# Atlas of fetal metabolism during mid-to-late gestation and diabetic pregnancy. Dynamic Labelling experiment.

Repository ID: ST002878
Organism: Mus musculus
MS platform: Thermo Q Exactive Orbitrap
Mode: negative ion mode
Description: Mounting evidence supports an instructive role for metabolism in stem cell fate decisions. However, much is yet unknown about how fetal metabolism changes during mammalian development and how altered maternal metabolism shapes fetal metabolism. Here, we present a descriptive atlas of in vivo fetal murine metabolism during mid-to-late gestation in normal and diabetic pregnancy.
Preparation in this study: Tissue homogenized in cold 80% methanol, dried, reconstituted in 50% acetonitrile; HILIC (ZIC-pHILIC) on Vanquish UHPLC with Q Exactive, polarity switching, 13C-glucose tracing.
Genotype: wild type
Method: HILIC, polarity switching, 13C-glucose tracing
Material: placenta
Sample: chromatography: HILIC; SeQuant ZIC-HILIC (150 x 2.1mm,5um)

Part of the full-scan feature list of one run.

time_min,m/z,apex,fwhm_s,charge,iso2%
10.61,215.007,4.7e4,14,-,-
10.61,176.018,4.4e4,17,-,-
10.61,154.997,4.3e4,17,-,-
10.61,148.032,3.9e4,14,-,-
10.61,148.982,3.9e4,17,-,-
10.61,310.977,3.1e4,14,-,-
10.61,356.920,3.0e4,14,-,-
10.61,89.014,2.7e4,14,-,-
10.61,424.088,2.4e4,14,-,-
10.61,114.935,2.2e4,230,-,-
10.61,94.982,2.0e4,48,-,-
10.61,146.986,1.3e4,600,-,-
10.61,177.021,1.3e4,14,-,-
10.61,205.158,1.0e4,207,-,-
10.67,147.028,1.3e5,17,-,-
10.67,217.015,9.6e4,17,-,-
10.67,214.004,6.9e4,17,-,-
10.67,191.030,6.3e4,14,-,-
10.67,402.009,5.0e4,14,-,-
10.67,250.956,4.4e4,17,-,-
10.67,376.923,3.9e4,17,-,-
10.67,354.941,3.9e4,17,-,-
10.67,380.939,3.8e4,17,-,-
10.67,386.032,3.2e4,17,-,-
10.67,503.957,2.9e4,14,-,-
10.67,446.910,2.4e4,14,-,-
10.67,231.989,2.4e4,14,-,-
10.67,166.059,1.9e4,197,-,-
10.67,525.939,1.7e4,14,-,-
10.67,131.035,1.6e4,21,-,-
10.67,125.096,1.2e4,72,-,-
10.67,103.039,1.2e4,571,-,-
10.67,137.023,1.1e4,48,-,-
10.67,140.045,8.7e3,68,-,-
10.72,175.023,9.5e4,21,-,-
10.72,157.013,4.2e4,14,-,-
10.72,205.034,2.8e4,17,-,-
10.72,122.034,2.3e4,65,-,-
10.72,119.024,1.2e4,61,-,-
10.78,369.588,1.9e5,17,2,-
10.78,286.067,1.4e5,17,-,-
10.78,345.007,1.0e5,17,-,-
10.78,326.059,4.8e4,14,-,-
10.78,259.021,4.2e4,20,-,-
10.78,168.989,2.1e4,13,-,-
10.78,246.056,2.1e4,48,-,-
10.78,246.991,1.2e4,31,-,-
10.84,341.997,1.1e5,17,1,17
10.84,360.969,8.3e4,17,1,-
10.84,762.166,5.9e4,13,-,-
10.84,260.891,4.7e4,27,-,-
10.84,240.870,4.6e4,23,-,-
10.84,238.869,3.5e4,20,-,-
10.84,237.870,3.3e4,44,-,-
10.84,234.871,3.0e4,27,-,-
10.84,238.909,2.9e4,30,-,-
10.84,239.870,2.0e4,41,-,-
10.84,220.898,1.9e4,37,-,-
10.84,363.979,1.9e4,13,-,-
10.84,242.872,1.9e4,44,-,-
10.84,236.869,1.7e4,13,-,-
10.84,308.915,1.1e4,23,-,-
10.89,264.951,1.3e5,27,1,-
10.89,166.974,3.5e4,24,-,-
10.89,615.089,3.2e4,23,-,-
10.89,554.084,3.2e4,17,-,-
10.89,267.962,2.8e4,16,-,-
10.89,286.933,2.5e4,23,-,-
10.89,838.383,1.9e4,20,-,-
10.89,145.013,1.6e4,30,-,-
10.95,882.666,2.1e4,23,-,-
10.95,798.553,1.8e4,13,-,-
10.95,116.932,1.2e4,13,-,-
10.95,151.050,7.4e3,30,-,-
11.00,223.116,2.1e4,14,-,-
11.00,220.917,1.7e4,161,-,-
11.00,131.035,1.6e4,27,-,-
11.00,224.905,7.8e3,34,-,-
11.06,201.134,2.3e5,17,1,-
11.06,368.998,3.5e4,14,-,-
11.06,156.076,1.4e4,14,-,-
11.06,180.925,1.3e4,41,-,-
11.06,220.886,1.2e4,144,-,-
11.06,320.873,1.1e4,96,-,-
11.12,286.911,1.3e4,44,-,-
11.12,260.879,1.2e4,99,-,-
11.12,386.845,1.1e4,106,-,-
11.12,352.860,9.7e3,24,-,-
11.17,462.065,6.6e4,14,-,-
11.17,230.528,5.2e4,14,-,-
11.17,216.134,1.5e4,14,-,-
11.17,286.889,1.4e4,58,-,-
11.17,210.930,1.2e4,48,-,-
11.17,108.055,1.0e4,27,-,-
11.17,422.842,9.7e3,69,-,-
11.17,125.899,7.4e3,41,-,-
11.23,246.897,1.8e4,41,-,-
11.23,135.049,7.9e3,17,-,-
11.23,305.214,7.7e3,21,-,-
11.23,169.122,7.1e3,20,-,-
11.29,432.969,8.1e4,14,-,-
11.29,189.123,5.2e4,17,-,-
11.29,208.933,3.1e4,51,-,-
11.29,189.040,2.1e4,20,-,-
11.29,161.092,2.0e4,34,-,-
11.29,204.032,1.7e4,17,-,-
11.29,105.054,7.9e3,79,-,-
11.29,144.065,7.3e3,55,-,-
11.35,114.933,1.1e5,44,-,-
11.35,134.893,1.1e5,44,-,-
11.35,196.902,9.6e4,44,-,-
11.35,402.993,4.9e4,17,-,-
11.35,176.894,4.4e4,48,-,-
11.35,136.890,3.3e4,44,-,-
11.35,274.880,3.1e4,44,-,-
11.35,171.073,2.1e4,24,-,-
11.35,244.874,1.8e4,27,-,-
11.35,194.914,1.8e4,13,-,-
11.35,270.887,1.8e4,40,-,-
11.35,156.919,1.5e4,40,-,-
11.35,194.913,1.5e4,40,-,-
11.35,343.010,1.4e4,17,-,-
11.35,177.902,1.3e4,44,-,-
11.35,135.893,1.2e4,34,-,-
11.35,215.063,9.9e3,17,-,-
11.35,120.044,6.3e3,24,-,-
11.40,579.024,2.3e5,17,1,12
11.40,192.910,1.2e5,44,-,-
11.40,497.063,1.2e5,17,-,-
11.40,442.015,9.6e4,17,1,-
11.40,543.963,9.1e4,17,-,-
11.40,273.882,7.8e4,48,-,-
11.40,118.925,5.9e4,44,-,-
11.40,565.945,5.7e4,17,-,-
11.40,99.924,5.5e4,48,-,-
11.40,587.926,3.5e4,17,-,-
11.40,350.859,3.5e4,44,1,-
11.40,362.049,3.4e4,17,-,-
11.40,601.006,3.0e4,13,-,-
11.40,622.988,2.7e4,13,-,-
11.40,585.044,2.4e4,13,-,-
11.40,178.902,2.3e4,65,-,-
11.40,138.909,1.6e4,47,-,-
11.40,316.891,1.3e4,110,-,-
11.40,143.914,8.8e3,20,-,-
11.40,99.007,8.2e3,27,-,-
11.46,136.941,4.3e4,223,-,-
11.46,300.884,1.1e4,99,-,-
11.51,259.021,2.5e4,21,-,-
11.51,237.098,2.3e4,17,-,-
11.51,71.012,8.1e3,62,-,-
11.51,140.045,8.0e3,35,-,-
11.58,416.840,3.2e4,116,-,-
11.58,307.994,1.9e4,167,-,-
11.58,330.879,1.2e4,106,-,-
11.58,221.081,8.9e3,116,-,-
11.58,158.081,7.8e3,76,-,-
11.63,393.955,1.7e4,150,-,-
11.63,209.089,1.6e4,116,-,-
11.63,192.101,8.0e3,49,-,-
11.69,188.938,2.2e5,177,-,-
11.69,320.894,4.3e4,133,-,-
11.69,110.938,1.7e4,127,-,-
11.69,219.939,1.2e4,136,-,-
11.69,426.858,1.1e4,106,-,-
11.69,145.982,9.7e3,110,-,-
11.69,182.930,8.1e3,48,-,-
11.69,211.133,7.7e3,27,-,-
11.69,452.816,7.5e3,31,-,-
11.75,128.070,8.2e4,20,-,-
11.75,187.144,7.9e4,17,-,-
11.75,198.953,4.2e4,745,-,-
11.75,144.974,3.9e4,79,-,-
11.75,433.947,1.3e4,113,-,-
11.75,194.912,1.2e4,21,-,-
11.75,361.002,9.6e3,89,-,-
11.75,176.928,9.2e3,31,-,-
11.75,127.013,7.6e3,103,-,-
11.80,196.902,7.3e4,72,-,-
11.80,118.925,4.9e4,59,-,-
11.80,171.959,4.0e4,386,-,-
11.80,413.958,9.0e3,107,-,-
11.80,158.933,7.5e3,28,-,-
11.80,300.902,6.7e3,28,-,-
11.86,117.927,2.1e5,52,1,-
11.86,273.882,6.3e4,52,-,-
11.86,483.945,2.2e4,106,-,-
11.86,258.902,2.0e4,164,-,-
11.86,523.937,1.3e4,106,-,-
11.86,194.895,1.2e4,34,-,-
11.86,234.931,1.2e4,106,-,-
11.86,177.902,1.2e4,31,-,-
11.86,218.909,9.4e3,41,-,-
11.86,453.950,8.5e3,31,-,-
11.86,506.829,8.1e3,79,-,-
11.86,115.050,7.5e3,31,-,-
11.86,398.871,7.5e3,21,-,-
11.86,230.935,7.2e3,38,-,-
11.86,307.165,6.4e3,38,-,-
11.92,310.876,7.9e4,123,-,-
